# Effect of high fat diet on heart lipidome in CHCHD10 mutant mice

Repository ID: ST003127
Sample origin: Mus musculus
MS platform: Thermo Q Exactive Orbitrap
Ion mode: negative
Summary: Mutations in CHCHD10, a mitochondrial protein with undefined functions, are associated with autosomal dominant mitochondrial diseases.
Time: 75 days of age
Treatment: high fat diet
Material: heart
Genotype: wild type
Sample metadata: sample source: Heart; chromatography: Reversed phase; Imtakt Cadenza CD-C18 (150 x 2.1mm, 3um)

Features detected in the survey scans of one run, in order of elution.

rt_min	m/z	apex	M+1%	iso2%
1.96	365.9909	1.0e5	-	-
1.96	518.9148	1.0e5	-	-
1.96	332.9565	1.0e5	-	-
1.96	376.0205	1.0e5	-	-
1.96	414.9605	1.0e5	-	-
1.96	310.0302	9.9e4	-	-
1.96	420.9056	9.9e4	-	-
1.96	590.8771	9.7e4	-	-
1.96	482.8667	9.5e4	-	-
1.96	465.1038	8.5e4	-	-
1.96	314.0974	7.5e4	-	-
1.98	491.9338	5.3e5	-	-
1.98	344.9370	5.3e5	-	-
1.98	243.9664	5.3e5	-	-
1.98	347.1134	5.1e5	-	-
1.98	256.0502	5.1e5	-	-
1.98	509.9047	4.8e5	-	-
1.98	346.9728	4.8e5	-	-
1.98	214.0239	4.4e5	-	-
1.98	466.1242	4.2e5	-	-
1.98	298.0702	4.0e5	-	-
1.98	360.9110	4.0e5	-	-
1.98	438.9274	3.8e5	-	-
1.98	488.0034	3.7e5	-	-
1.98	598.9434	3.6e5	-	-
1.98	354.9659	3.5e5	-	-
1.98	543.0157	3.3e5	-	-
1.98	252.0551	3.3e5	-	-
1.98	525.8788	3.3e5	-	-
1.98	229.0235	3.2e5	-	-
1.98	510.0113	3.0e5	-	-
1.98	419.0223	3.0e5	-	-
1.98	279.0275	3.0e5	-	-
1.98	440.0288	3.0e5	-	-
1.98	327.0297	2.9e5	-	-
1.98	493.9310	2.9e5	-	-
1.98	743.9434	2.8e5	-	-
1.98	293.0783	2.8e5	-	-
1.98	435.9712	2.8e5	-	-
1.98	315.0251	2.8e5	-	-
1.98	362.9081	2.8e5	-	-
1.98	513.9625	2.7e5	-	-
1.98	471.0710	2.7e5	22	-
1.98	517.9374	2.7e5	-	-
1.98	295.0009	2.6e5	-	-
1.98	759.9172	2.6e5	-	-
1.98	654.9058	2.5e5	-	-
1.98	670.8793	2.5e5	-	-
1.98	328.9629	2.5e5	-	-
1.98	583.8377	2.5e5	-	-
1.98	493.9690	2.3e5	-	-
1.98	614.9181	2.3e5	-	-
1.98	366.9656	2.2e5	-	-
1.98	404.9306	2.1e5	-	-
1.98	376.0089	2.1e5	-	-
1.98	260.0723	2.1e5	-	-
1.98	338.9917	2.1e5	-	-
1.98	285.1129	2.1e5	-	-
1.98	501.9634	2.0e5	-	-
1.98	477.9951	2.0e5	-	-
1.98	480.8706	2.0e5	-	-
1.98	456.0036	2.0e5	-	-
1.98	721.9608	1.9e5	-	-
1.98	390.9635	1.9e5	-	-
1.98	361.0208	1.9e5	-	-
1.98	256.0598	1.9e5	-	-
1.98	585.8818	1.9e5	-	-
1.98	582.9688	1.8e5	-	-
1.98	452.1383	1.8e5	-	-
1.98	376.9944	1.8e5	-	-
1.98	565.0452	1.8e5	-	-
1.98	512.8602	1.7e5	-	-
1.98	581.0188	1.7e5	-	-
1.98	656.9024	1.7e5	-	-
1.98	454.9015	1.7e5	-	-
1.98	370.9400	1.6e5	-	-
1.98	410.1277	1.6e5	-	-
1.98	591.8707	1.6e5	-	-
1.98	509.0271	1.6e5	43	-
1.98	283.1141	1.6e5	-	-
1.98	490.0004	1.6e5	-	-
1.98	422.9117	1.6e5	-	-
1.98	553.9338	1.6e5	-	-
1.98	603.0018	1.5e5	-	-
1.98	509.9436	1.5e5	-	-
1.98	424.0563	1.5e5	-	-
1.98	228.0646	1.5e5	-	-
1.98	531.9519	1.5e5	-	-
1.98	345.0977	1.5e5	-	-
1.98	505.9740	1.4e5	-	-
1.98	564.9980	1.4e5	-	-
1.98	314.0880	1.4e5	-	-
1.98	737.9351	1.3e5	-	-
1.98	688.8503	1.3e5	-	-
1.98	527.0888	1.3e5	-	-
1.98	662.0237	1.3e5	-	-
1.98	732.8795	1.3e5	-	-
1.98	638.9303	1.2e5	-	-
1.98	775.8896	1.2e5	-	-
1.98	627.8652	1.2e5	-	-
1.98	316.9828	1.2e5	-	-
1.98	491.9808	1.2e5	-	-
1.98	529.9363	1.1e5	-	-
1.98	466.0210	9.1e4	-	-
1.98	528.9623	8.9e4	-	-
1.98	607.9538	5.9e4	-	-
1.98	315.0718	5.7e4	-	-
1.98	429.0081	5.4e4	-	-
2.00	268.0708	4.7e5	-	-
2.00	499.0522	4.6e5	-	-
2.00	577.0415	4.2e5	-	-
2.00	336.0916	3.9e5	-	-
2.00	343.0037	3.8e5	-	-
2.00	593.0157	3.7e5	-	-
2.00	498.0323	3.6e5	-	-
2.00	406.9379	3.3e5	-	-
2.00	362.1210	3.2e5	-	-
2.00	521.0341	3.2e5	-	-
2.00	436.0985	3.1e5	-	-
2.00	330.0698	2.8e5	-	-
2.00	503.9772	2.6e5	-	-
2.00	569.9083	2.5e5	-	-
2.00	420.1255	2.4e5	-	-
2.00	411.9932	2.3e5	-	-
2.00	543.0621	2.2e5	-	-
2.00	514.0057	2.2e5	-	-
2.00	505.1071	2.1e5	-	-
2.00	280.0110	2.0e5	-	-
2.00	413.1432	2.0e5	-	-
2.00	354.0272	1.9e5	-	-
2.00	403.0066	1.9e5	-	-
2.00	299.0880	1.8e5	-	-
2.00	718.0296	1.8e5	-	-
2.00	573.1108	1.8e5	-	-
2.00	702.0570	1.7e5	-	-
2.00	295.9851	1.7e5	-	-
2.00	672.8762	1.7e5	-	-
2.00	740.0124	1.7e5	-	-
2.00	403.0479	1.6e5	-	-
2.00	761.9142	1.5e5	-	-
2.00	455.0301	1.5e5	-	-
2.00	699.9791	1.5e5	-	-
2.00	684.0048	1.5e5	-	-
2.00	451.0994	1.4e5	-	-
2.00	496.8440	1.4e5	-	-
2.00	581.9934	1.2e5	-	-
2.00	236.4782	1.2e5	-	-
2.00	421.9937	1.1e5	-	-
2.00	311.0143	1.1e5	-	-
2.00	290.9719	1.0e5	-	-
2.00	493.9965	9.8e4	-	-
2.00	668.0781	8.9e4	-	-
2.00	250.0207	8.5e4	-	-
2.02	308.0992	3.7e5	-	-
2.02	225.0619	3.5e5	-	-
2.02	372.1054	3.3e5	-	-
2.02	365.0507	3.2e5	-	-
2.02	389.1320	2.9e5	-	-
2.02	391.1048	2.8e5	-	-
2.02	535.1552	1.8e5	-	-
2.02	452.0832	1.7e5	-	-
2.02	310.1262	1.7e5	-	-
2.02	304.0635	1.6e5	-	-
2.02	387.0328	1.6e5	-	-
2.02	221.9845	1.1e5	-	-
2.02	384.0372	1.1e5	-	-
2.02	407.0993	9.8e4	-	-
2.02	396.1163	9.1e4	-	-
2.02	273.1461	8.1e4	-	-
2.02	390.1164	7.7e4	-	-
2.02	716.9049	7.2e4	-	-
2.02	755.9859	6.0e4	-	-
2.04	312.0954	5.1e5	24	-
2.04	305.0130	4.6e5	-	-
2.04	306.0584	1.8e5	-	-
2.04	298.0020	1.4e5	-	-
2.04	283.0688	1.2e5	-	-
2.04	316.0346	1.2e5	-	-
2.04	242.0794	1.2e5	-	-
2.04	398.1435	1.2e5	-	-
2.04	288.0840	8.7e4	-	-
2.04	282.0278	6.8e4	-	-
2.04	785.1541	6.3e4	-	-
2.06	276.0410	3.6e5	-	-
2.06	265.0195	3.6e5	-	-
2.06	298.0239	1.6e5	-	-
2.06	287.0021	1.6e5	-	-
2.06	248.0402	1.2e5	-	-
2.06	313.9972	8.1e4	-	-
2.06	355.0764	7.9e4	-	-
2.06	302.0523	7.4e4	-	-
2.06	266.0898	7.4e4	-	-
2.06	441.0683	6.5e4	-	-
2.06	238.0759	6.0e4	-	-
2.06	277.0333	5.8e4	-	-
2.06	225.0997	4.9e4	-	-
2.06	292.0364	4.8e4	-	-
2.08	332.0968	2.0e5	-	-
2.08	462.1739	1.7e5	-	-
2.08	357.1062	1.1e5	-	-
